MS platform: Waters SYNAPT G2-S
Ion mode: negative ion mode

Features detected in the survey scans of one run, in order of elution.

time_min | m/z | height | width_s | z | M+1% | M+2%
13.93 | 641.232 | 2.5e2 | 35 | - | - | -
13.98 | 499.183 | 4.0e2 | 145 | - | - | -
13.98 | 582.298 | 3.2e2 | 38 | - | - | -
13.98 | 759.341 | 3.1e2 | 67 | - | - | -
13.98 | 297.061 | 3.0e2 | 131 | - | - | -
13.98 | 327.097 | 2.9e2 | 17 | - | - | -
13.98 | 537.292 | 2.5e2 | 46 | - | - | -
14.06 | 654.346 | 3.6e2 | 37 | - | - | -
14.06 | 552.300 | 3.3e2 | 55 | - | - | -
14.06 | 150.985 | 2.8e2 | 81 | - | - | -
14.06 | 761.307 | 2.6e2 | 55 | - | - | -
14.11 | 840.262 | 4.0e2 | 156 | - | - | -
14.11 | 822.335 | 3.2e2 | 47 | - | - | -
14.11 | 817.347 | 3.1e2 | 52 | - | - | -
14.11 | 287.081 | 3.0e2 | 64 | - | - | -
14.11 | 565.314 | 2.8e2 | 52 | - | - | -
14.11 | 467.113 | 2.6e2 | 52 | - | - | -
14.11 | 256.949 | 2.2e2 | 17 | - | - | -
14.11 | 627.185 | 2.2e2 | 41 | - | - | -
14.16 | 809.337 | 4.0e2 | 46 | - | - | -
14.16 | 735.275 | 3.2e2 | 58 | - | - | -
14.16 | 391.111 | 2.7e2 | 37 | - | - | -
14.16 | 482.254 | 2.5e2 | 29 | - | - | -
14.16 | 612.089 | 2.2e2 | 23 | - | - | -
14.21 | 559.233 | 3.6e2 | 61 | - | - | -
14.21 | 561.285 | 3.4e2 | 47 | - | - | -
14.21 | 685.182 | 2.1e2 | 15 | - | - | -
14.26 | 305.964 | 2.9e2 | 32 | - | - | -
14.26 | 160.917 | 2.6e2 | 26 | - | - | -
14.26 | 130.945 | 2.3e2 | 32 | - | - | -
14.26 | 766.302 | 2.2e2 | 35 | - | - | -
14.31 | 698.340 | 3.7e2 | 35 | - | - | -
14.31 | 571.290 | 3.3e2 | 67 | - | - | -
14.31 | 672.329 | 3.1e2 | 46 | - | - | -
14.31 | 774.205 | 3.1e2 | 44 | - | - | -
14.31 | 517.168 | 3.0e2 | 90 | - | - | -
14.31 | 841.264 | 2.8e2 | 102 | - | - | -
14.31 | 706.336 | 2.6e2 | 24 | - | - | -
14.31 | 563.297 | 2.6e2 | 46 | - | - | -
14.31 | 475.137 | 2.6e2 | 26 | - | - | -
14.31 | 261.979 | 2.3e2 | 21 | - | - | -
14.31 | 145.878 | 2.3e2 | 15 | - | - | -
14.36 | 274.990 | 2.7e2 | 81 | - | - | -
14.36 | 773.316 | 2.7e2 | 23 | - | - | -
14.36 | 240.959 | 2.7e2 | 52 | - | - | -
14.36 | 873.298 | 2.2e2 | 23 | - | - | -
14.36 | 310.036 | 2.2e2 | 55 | - | - | -
14.41 | 495.263 | 3.8e2 | 72 | - | - | -
14.41 | 753.273 | 3.1e2 | 17 | - | - | -
14.41 | 721.304 | 2.8e2 | 20 | - | - | -
14.41 | 333.086 | 2.6e2 | 29 | - | - | -
14.41 | 733.317 | 2.5e2 | 32 | - | - | -
14.41 | 313.064 | 2.4e2 | 29 | - | - | -
14.41 | 443.142 | 2.4e2 | 20 | - | - | -
14.41 | 659.163 | 2.4e2 | 41 | - | - | -
14.47 | 795.313 | 3.2e2 | 46 | - | - | -
14.47 | 739.328 | 2.6e2 | 44 | - | - | -
14.47 | 238.973 | 2.3e2 | 38 | - | - | -
14.47 | 460.990 | 2.1e2 | 26 | - | - | -
14.54 | 797.307 | 2.7e2 | 47 | - | - | -
14.54 | 764.328 | 2.5e2 | 26 | - | - | -
14.54 | 209.007 | 2.5e2 | 67 | - | - | -
14.59 | 151.980 | 3.0e2 | 41 | - | - | -
14.59 | 653.345 | 2.6e2 | 23 | - | - | -
14.59 | 374.769 | 2.3e2 | 23 | - | - | -
14.64 | 823.340 | 2.7e2 | 32 | - | - | -
14.64 | 517.006 | 2.7e2 | 44 | - | - | -
14.64 | 146.931 | 2.5e2 | 64 | - | - | -
14.64 | 425.103 | 2.4e2 | 73 | - | - | -
14.70 | 611.341 | 3.9e2 | 81 | - | - | -
14.70 | 658.351 | 3.2e2 | 32 | - | - | -
14.70 | 286.963 | 2.6e2 | 75 | - | - | -
14.70 | 809.326 | 2.5e2 | 64 | - | - | -
14.70 | 1001.372 | 2.5e2 | 15 | - | - | -
14.70 | 207.028 | 2.3e2 | 35 | - | - | -
14.75 | 202.987 | 4.0e2 | 38 | - | - | -
14.75 | 237.023 | 2.7e2 | 26 | - | - | -
14.75 | 741.223 | 2.6e2 | 41 | - | - | -
14.80 | 665.381 | 3.6e2 | 29 | - | - | -
14.80 | 164.970 | 2.5e2 | 101 | - | - | -
14.80 | 704.358 | 2.4e2 | 35 | - | - | -
14.85 | 143.935 | 2.7e2 | 81 | - | - | -
14.85 | 227.083 | 2.7e2 | 32 | - | - | -
14.85 | 1015.378 | 2.5e2 | 18 | - | - | -
14.85 | 736.377 | 2.4e2 | 32 | - | - | -
14.85 | 753.340 | 2.3e2 | 32 | - | - | -
14.85 | 225.067 | 2.2e2 | 23 | - | - | -
14.90 | 705.293 | 3.8e2 | 26 | - | - | -
14.90 | 339.130 | 2.8e2 | 23 | - | - | -
14.90 | 400.979 | 2.6e2 | 55 | - | - | -
14.90 | 442.732 | 1.9e2 | 20 | - | - | -
14.95 | 394.032 | 2.8e2 | 139 | - | - | -
14.95 | 235.840 | 2.8e2 | 20 | - | - | -
14.95 | 167.046 | 2.8e2 | 35 | - | - | -
14.95 | 287.082 | 2.5e2 | 72 | - | - | -
14.95 | 791.327 | 1.9e2 | 26 | - | - | -
14.95 | 167.969 | 1.8e2 | 32 | - | - | -
15.03 | 759.351 | 4.0e2 | 58 | - | - | -
15.03 | 753.275 | 3.3e2 | 73 | - | - | -
15.03 | 1094.509 | 3.1e2 | 14 | - | - | -
15.03 | 126.859 | 2.5e2 | 49 | - | - | -
15.03 | 771.367 | 2.2e2 | 23 | - | - | -
15.03 | 598.286 | 2.1e2 | 17 | - | - | -
15.08 | 747.357 | 4.1e2 | 17 | - | - | -
15.08 | 745.361 | 3.6e2 | 17 | - | - | -
15.08 | 749.371 | 2.8e2 | 21 | - | - | -
15.08 | 850.368 | 2.7e2 | 26 | - | - | -
15.08 | 475.001 | 2.6e2 | 44 | - | - | -
15.08 | 341.145 | 2.0e2 | 29 | - | - | -
15.13 | 257.119 | 3.2e2 | 64 | - | - | -
15.13 | 912.275 | 3.1e2 | 116 | - | - | -
15.13 | 473.131 | 2.5e2 | 32 | - | - | -
15.13 | 948.477 | 2.2e2 | 14 | - | - | -
15.13 | 385.054 | 2.1e2 | 26 | - | - | -
15.13 | 341.019 | 1.9e2 | 18 | - | - | -
15.18 | 808.409 | 3.2e2 | 49 | - | - | -
15.18 | 319.112 | 2.2e2 | 21 | - | - | -
15.23 | 228.820 | 3.0e2 | 50 | - | - | -
15.23 | 797.304 | 2.8e2 | 55 | - | - | -
15.23 | 365.064 | 2.7e2 | 139 | - | - | -
15.28 | 218.903 | 4.0e2 | 279 | - | - | -
15.28 | 838.370 | 3.9e2 | 23 | - | - | -
15.28 | 363.088 | 2.8e2 | 110 | - | - | -
15.28 | 295.080 | 2.8e2 | 21 | - | - | -
15.28 | 387.145 | 2.6e2 | 46 | - | - | -
15.28 | 251.038 | 2.4e2 | 58 | - | - | -
15.28 | 967.318 | 2.2e2 | 37 | - | - | -
15.28 | 178.972 | 2.2e2 | 41 | - | - | -
15.33 | 295.074 | 3.9e2 | 55 | - | - | -
15.33 | 322.096 | 3.7e2 | 177 | - | - | -
15.33 | 237.005 | 3.3e2 | 315 | - | - | -
15.33 | 717.310 | 2.4e2 | 64 | - | - | -
15.33 | 209.007 | 2.4e2 | 29 | - | - | -
15.38 | 212.833 | 4.0e2 | 145 | - | - | -
15.38 | 243.091 | 3.7e2 | 64 | - | - | -
15.38 | 327.138 | 2.9e2 | 23 | - | - | -
15.38 | 397.013 | 2.6e2 | 41 | - | - | -
15.38 | 162.923 | 2.1e2 | 24 | - | - | -
15.43 | 351.055 | 2.9e2 | 23 | - | - | -
15.43 | 160.917 | 2.7e2 | 61 | - | - | -
15.43 | 460.990 | 2.5e2 | 29 | - | - | -
15.43 | 613.172 | 2.4e2 | 20 | - | - | -
15.43 | 694.417 | 2.4e2 | 20 | - | - | -
15.51 | 228.077 | 4.1e2 | 26 | - | - | -
15.51 | 744.391 | 4.0e2 | 35 | - | - | -
15.51 | 822.416 | 2.9e2 | 32 | - | - | -
15.51 | 801.403 | 2.7e2 | 17 | - | - | -
15.51 | 873.291 | 2.6e2 | 40 | - | - | -
15.56 | 792.205 | 4.1e2 | 61 | - | - | -
15.56 | 258.941 | 3.5e2 | 49 | - | - | -
15.56 | 209.078 | 3.2e2 | 34 | - | - | -
15.56 | 796.310 | 2.9e2 | 84 | - | - | -
15.56 | 171.040 | 2.6e2 | 96 | - | - | -
15.56 | 505.171 | 2.4e2 | 29 | - | - | -
15.56 | 429.129 | 2.3e2 | 49 | - | - | -
15.56 | 166.864 | 2.3e2 | 20 | - | - | -
15.56 | 585.152 | 2.2e2 | 26 | - | - | -
15.56 | 265.085 | 1.9e2 | 23 | - | - | -
15.61 | 766.300 | 2.6e2 | 49 | - | - | -
15.61 | 867.277 | 2.6e2 | 23 | - | - | -
15.66 | 811.421 | 3.1e2 | 26 | - | - | -
15.66 | 612.090 | 2.9e2 | 119 | - | - | -
15.66 | 441.042 | 2.9e2 | 67 | - | - | -
15.66 | 208.910 | 2.8e2 | 78 | - | - | -
15.66 | 966.310 | 2.6e2 | 41 | - | - | -
15.66 | 240.960 | 2.4e2 | 37 | - | - | -
15.66 | 273.862 | 2.4e2 | 38 | - | - | -
15.66 | 761.342 | 2.3e2 | 41 | - | - | -
15.71 | 267.027 | 3.0e2 | 116 | - | - | -
15.71 | 757.403 | 2.9e2 | 41 | - | - | -
15.71 | 296.782 | 2.5e2 | 67 | - | - | -
15.71 | 170.986 | 2.3e2 | 18 | - | - | -
15.71 | 173.055 | 2.3e2 | 23 | - | - | -
15.71 | 834.357 | 2.1e2 | 90 | - | - | -
15.76 | 873.292 | 2.6e2 | 29 | - | - | -
15.81 | 820.442 | 4.0e2 | 23 | - | - | -
15.81 | 1063.271 | 4.0e2 | 23 | - | - | -
15.81 | 365.103 | 3.0e2 | 145 | - | - | -
15.81 | 850.439 | 2.8e2 | 29 | - | - | -
15.81 | 309.094 | 2.4e2 | 21 | - | - | -
15.86 | 180.928 | 4.0e2 | 46 | - | - | -
15.91 | 802.414 | 3.9e2 | 17 | - | - | -
15.91 | 267.063 | 3.7e2 | 32 | - | - | -
15.91 | 276.861 | 3.5e2 | 139 | - | - | -
15.91 | 1114.554 | 3.4e2 | 17 | - | - | -
15.91 | 171.004 | 3.2e2 | 87 | - | - | -
15.91 | 362.066 | 2.8e2 | 29 | - | - | -
15.91 | 640.219 | 2.7e2 | 72 | - | - | -
15.91 | 481.159 | 2.2e2 | 26 | - | - | -
15.91 | 874.394 | 2.0e2 | 20 | - | - | -
15.99 | 235.840 | 3.0e2 | 53 | - | - | -
15.99 | 319.112 | 2.5e2 | 43 | - | - | -
15.99 | 499.182 | 2.4e2 | 40 | - | - | -
15.99 | 164.961 | 2.4e2 | 52 | - | - | -
15.99 | 834.453 | 2.1e2 | 14 | - | - | -
16.04 | 795.306 | 3.9e2 | 96 | - | - | -
16.04 | 826.451 | 3.1e2 | 12 | - | - | -
16.04 | 517.202 | 2.9e2 | 69 | - | - | -
16.04 | 848.462 | 2.8e2 | 20 | - | - | -
16.04 | 286.963 | 2.8e2 | 17 | - | - | -
16.04 | 864.443 | 2.5e2 | 41 | - | - | -
16.09 | 313.065 | 2.4e2 | 23 | - | - | -
16.09 | 463.140 | 2.1e2 | 29 | - | - | -
16.09 | 182.943 | 1.9e2 | 20 | - | - | -
16.14 | 937.289 | 2.9e2 | 90 | - | - | -
16.14 | 224.722 | 2.8e2 | 122 | - | - | -
16.14 | 397.019 | 2.4e2 | 21 | - | - | -
16.14 | 146.845 | 2.4e2 | 41 | - | - | -
16.14 | 772.204 | 2.0e2 | 32 | - | - | -
16.19 | 431.035 | 3.9e2 | 47 | - | - | -
16.19 | 269.040 | 3.7e2 | 302 | - | - | -
16.19 | 310.035 | 3.1e2 | 44 | - | - | -
16.19 | 145.877 | 2.9e2 | 55 | - | - | -
16.19 | 260.943 | 2.7e2 | 35 | - | - | -
16.19 | 837.314 | 2.6e2 | 43 | - | - | -
16.19 | 356.784 | 2.5e2 | 58 | - | - | -
16.19 | 571.141 | 2.1e2 | 18 | - | - | -
16.24 | 287.082 | 3.9e2 | 116 | - | - | -
16.24 | 892.476 | 3.6e2 | 24 | - | - | -
16.24 | 377.023 | 3.4e2 | 110 | - | - | -
16.24 | 336.106 | 2.6e2 | 38 | - | - | -
16.24 | 188.819 | 2.4e2 | 12 | - | - | -
16.24 | 341.146 | 2.3e2 | 38 | - | - | -
16.29 | 201.040 | 3.6e2 | 241 | - | - | -
16.29 | 236.993 | 3.4e2 | 303 | - | - | -
16.29 | 367.081 | 2.7e2 | 49 | - | - | -
16.29 | 339.131 | 2.4e2 | 29 | - | - | -
16.34 | 409.162 | 3.9e2 | 232 | - | - | -
16.34 | 298.849 | 3.8e2 | 76 | - | - | -
16.34 | 240.960 | 3.8e2 | 96 | - | - | -
16.34 | 413.085 | 2.9e2 | 64 | - | - | -
16.34 | 344.836 | 2.4e2 | 38 | - | - | -
16.34 | 157.843 | 2.3e2 | 55 | - | - | -
16.34 | 425.103 | 2.3e2 | 90 | - | - | -
16.40 | 114.947 | 3.2e2 | 222 | - | - | -
16.40 | 283.051 | 3.2e2 | 131 | - | - | -
16.40 | 460.991 | 2.9e2 | 81 | - | - | -
16.40 | 287.045 | 2.6e2 | 23 | - | - | -
16.40 | 241.020 | 2.5e2 | 23 | - | - | -
16.40 | 237.822 | 2.0e2 | 35 | - | - | -
16.47 | 946.498 | 3.4e2 | 20 | - | - | -
16.47 | 519.180 | 3.4e2 | 23 | - | - | -
16.47 | 269.078 | 3.2e2 | 168 | - | - | -
16.47 | 285.030 | 3.0e2 | 78 | - | - | -
16.47 | 365.021 | 2.8e2 | 75 | - | - | -
16.47 | 979.320 | 2.6e2 | 69 | - | - | -
16.47 | 559.233 | 2.4e2 | 43 | - | - | -
16.47 | 317.096 | 2.3e2 | 23 | - | - | -
16.52 | 771.441 | 3.8e2 | 14 | - | - | -
16.52 | 709.304 | 3.0e2 | 168 | - | - | -
16.52 | 255.030 | 2.9e2 | 32 | - | - | -
16.52 | 180.012 | 2.7e2 | 52 | - | - | -
16.52 | 655.184 | 2.7e2 | 55 | - | - | -
16.52 | 248.076 | 2.7e2 | 76 | - | - | -
16.52 | 569.130 | 2.6e2 | 64 | - | - | -
16.57 | 831.355 | 4.1e2 | 145 | - | - | -
16.57 | 922.376 | 4.1e2 | 72 | - | - | -
16.57 | 473.136 | 3.9e2 | 248 | - | - | -
16.57 | 874.390 | 3.0e2 | 69 | - | - | -
16.57 | 249.095 | 3.0e2 | 232 | - | - | -
16.57 | 444.985 | 2.9e2 | 84 | - | - | -
16.57 | 223.038 | 2.9e2 | 78 | - | - | -
16.57 | 474.999 | 2.8e2 | 32 | - | - | -
16.57 | 329.075 | 2.7e2 | 26 | - | - | -
16.57 | 172.878 | 2.7e2 | 18 | - | - | -
16.57 | 394.800 | 2.5e2 | 73 | - | - | -
16.57 | 612.171 | 2.5e2 | 64 | - | - | -
16.63 | 257.119 | 3.9e2 | 206 | - | - | -
16.63 | 544.114 | 3.9e2 | 186 | - | - | -
16.63 | 198.896 | 3.8e2 | 189 | - | - | -
16.63 | 227.083 | 3.4e2 | 76 | - | - | -
16.63 | 310.036 | 3.1e2 | 64 | - | - | -
16.63 | 167.969 | 2.9e2 | 38 | - | - | -
16.63 | 289.957 | 2.8e2 | 64 | - | - | -
16.63 | 237.986 | 2.6e2 | 61 | - | - | -
16.63 | 215.050 | 2.4e2 | 55 | - | - | -
16.63 | 529.233 | 2.3e2 | 50 | - | - | -
16.63 | 938.293 | 2.3e2 | 18 | - | - | -
16.63 | 184.823 | 2.0e2 | 23 | - | - | -
16.68 | 161.961 | 4.0e2 | 303 | - | - | -
16.68 | 167.046 | 4.0e2 | 130 | - | - | -
16.68 | 327.135 | 3.6e2 | 226 | - | - | -
16.68 | 223.053 | 3.2e2 | 200 | - | - | -
16.68 | 939.496 | 2.9e2 | 18 | - | - | -
16.68 | 413.085 | 2.9e2 | 64 | - | - | -
16.68 | 224.722 | 2.8e2 | 122 | - | - | -
16.68 | 798.452 | 2.5e2 | 12 | - | - | -
16.68 | 459.160 | 2.0e2 | 34 | - | - | -
16.73 | 935.509 | 4.0e2 | 23 | - | - | -
16.73 | 243.108 | 3.6e2 | 183 | - | - | -
16.73 | 665.818 | 3.3e2 | 376 | - | - | -
16.73 | 510.697 | 3.2e2 | 41 | - | - | -
16.73 | 272.133 | 2.6e2 | 35 | - | - | -
16.73 | 980.321 | 2.5e2 | 38 | - | - | -
16.78 | 952.504 | 3.4e2 | 20 | - | - | -
16.78 | 616.128 | 3.2e2 | 79 | - | - | -
16.78 | 263.034 | 2.7e2 | 64 | - | - | -
16.78 | 339.130 | 2.7e2 | 35 | - | - | -
16.78 | 441.045 | 2.5e2 | 20 | - | - | -
16.83 | 185.971 | 4.0e2 | 315 | - | - | -
16.83 | 295.048 | 3.9e2 | 344 | - | - | -
16.83 | 209.006 | 3.8e2 | 177 | - | - | -
16.83 | 397.016 | 3.8e2 | 32 | - | - | -
16.83 | 930.510 | 3.7e2 | 14 | - | - | -
16.83 | 292.848 | 3.5e2 | 29 | - | - | -
16.83 | 194.955 | 3.4e2 | 157 | - | - | -
16.83 | 209.027 | 3.2e2 | 29 | - | - | -
16.83 | 299.078 | 3.0e2 | 133 | - | - | -
16.83 | 510.960 | 2.7e2 | 52 | - | - | -
16.83 | 323.033 | 2.7e2 | 125 | - | - | -
16.83 | 216.857 | 2.6e2 | 21 | - | - | -
16.83 | 738.393 | 2.6e2 | 81 | - | - | -
16.83 | 693.281 | 2.5e2 | 26 | - | - | -
16.83 | 234.065 | 2.4e2 | 23 | - | - | -
16.83 | 475.002 | 2.3e2 | 61 | - | - | -
16.83 | 282.149 | 2.3e2 | 32 | - | - | -
16.88 | 238.978 | 4.0e2 | 160 | - | - | -
16.88 | 202.986 | 3.9e2 | 119 | - | - | -
16.88 | 966.513 | 3.8e2 | 20 | - | - | -
16.88 | 1103.478 | 3.6e2 | 84 | - | - | -
16.88 | 311.110 | 3.5e2 | 343 | - | - | -
16.88 | 873.388 | 3.5e2 | 127 | - | - | -
16.88 | 309.094 | 3.1e2 | 90 | - | - | -
16.88 | 710.371 | 2.9e2 | 122 | - | - | -
16.88 | 313.087 | 2.9e2 | 67 | - | - | -
16.88 | 207.029 | 2.8e2 | 73 | - | - | -
16.88 | 209.079 | 2.6e2 | 34 | - | - | -
16.88 | 364.745 | 2.3e2 | 35 | - | - | -
16.88 | 208.022 | 2.0e2 | 37 | - | - | -
16.96 | 225.068 | 2.7e2 | 241 | - | - | -
16.96 | 503.137 | 2.6e2 | 17 | - | - | -
16.96 | 243.072 | 2.5e2 | 55 | - | - | -
16.96 | 256.948 | 2.4e2 | 35 | - | - | -
17.01 | 980.528 | 3.5e2 | 35 | - | - | -
17.01 | 441.144 | 3.1e2 | 32 | - | - | -
17.01 | 251.073 | 2.9e2 | 26 | - | - | -
17.01 | 247.080 | 2.7e2 | 64 | - | - | -
17.01 | 239.006 | 2.7e2 | 55 | - | - | -
17.01 | 195.991 | 2.7e2 | 96 | - | - | -
17.01 | 667.273 | 2.5e2 | 67 | - | - | -
17.01 | 329.813 | 2.2e2 | 18 | - | - | -
17.01 | 214.959 | 2.2e2 | 32 | - | - | -
17.06 | 193.018 | 3.5e2 | 226 | - | - | -
17.06 | 471.162 | 3.2e2 | 58 | - | - | -
17.06 | 315.081 | 2.8e2 | 61 | - | - | -
17.06 | 322.094 | 2.2e2 | 18 | - | - | -
17.06 | 244.995 | 2.0e2 | 29 | - | - | -
17.11 | 323.070 | 4.1e2 | 276 | - | - | -
17.11 | 695.294 | 3.7e2 | 136 | - | - | -
17.11 | 222.759 | 3.1e2 | 24 | - | - | -
17.11 | 146.931 | 3.0e2 | 212 | - | - | -
17.11 | 244.896 | 2.5e2 | 61 | - | - | -
17.11 | 211.057 | 2.4e2 | 18 | - | - | -
17.11 | 299.114 | 2.4e2 | 26 | - | - | -
17.11 | 730.173 | 2.1e2 | 32 | - | - | -
17.16 | 515.147 | 3.8e2 | 32 | - | - | -
17.16 | 100.889 | 3.1e2 | 29 | - | - | -
17.16 | 1086.600 | 3.1e2 | 15 | - | - | -
17.16 | 497.153 | 3.0e2 | 116 | - | - | -
17.16 | 103.939 | 3.0e2 | 50 | - | - | -
17.16 | 220.885 | 2.8e2 | 145 | - | - | -
17.16 | 251.003 | 2.7e2 | 18 | - | - | -
17.16 | 247.718 | 2.5e2 | 20 | - | - | -
17.16 | 337.043 | 2.3e2 | 29 | - | - | -
17.16 | 314.838 | 2.0e2 | 29 | - | - | -
17.21 | 395.172 | 4.0e2 | 238 | - | - | -
17.21 | 994.537 | 3.8e2 | 20 | - | - | -
17.21 | 276.861 | 3.5e2 | 168 | - | - | -
17.21 | 613.172 | 3.3e2 | 209 | - | - | -
17.21 | 199.024 | 3.0e2 | 26 | - | - | -
17.21 | 287.118 | 2.6e2 | 133 | - | - | -
17.21 | 260.942 | 2.6e2 | 44 | - | - | -
17.21 | 395.114 | 2.5e2 | 29 | - | - | -
17.21 | 212.978 | 2.1e2 | 29 | - | - | -
17.21 | 144.941 | 2.0e2 | 35 | - | - | -
17.21 | 317.097 | 2.0e2 | 38 | - | - | -
17.26 | 1018.567 | 3.9e2 | 23 | - | - | -
17.26 | 298.048 | 2.7e2 | 38 | - | - | -
17.26 | 499.181 | 1.9e2 | 26 | - | - | -
17.31 | 612.089 | 2.9e2 | 119 | - | - | -
17.31 | 243.091 | 2.9e2 | 162 | - | - | -
17.31 | 475.982 | 2.6e2 | 29 | - | - | -
17.31 | 640.218 | 2.6e2 | 38 | - | - | -
17.31 | 323.107 | 2.4e2 | 17 | - | - | -
17.31 | 322.989 | 2.3e2 | 96 | - | - | -
17.31 | 287.045 | 2.2e2 | 52 | - | - | -
17.36 | 1005.560 | 4.0e2 | 23 | - | - | -
17.36 | 295.067 | 2.9e2 | 20 | - | - | -
17.36 | 369.042 | 2.8e2 | 52 | - | - | -
17.36 | 282.150 | 2.7e2 | 90 | - | - | -
17.36 | 265.854 | 2.5e2 | 63 | - | - | -
17.36 | 481.158 | 2.5e2 | 38 | - | - | -
17.36 | 519.181 | 2.5e2 | 96 | - | - | -
17.36 | 474.113 | 2.4e2 | 14 | - | - | -
17.36 | 327.146 | 2.3e2 | 26 | - | - | -
17.36 | 1050.572 | 2.2e2 | 37 | - | - | -
17.44 | 296.912 | 4.0e2 | 353 | - | - | -
17.44 | 197.083 | 3.8e2 | 363 | - | - | -
17.44 | 503.137 | 3.5e2 | 119 | - | - | -
17.44 | 238.981 | 3.2e2 | 29 | - | - | -
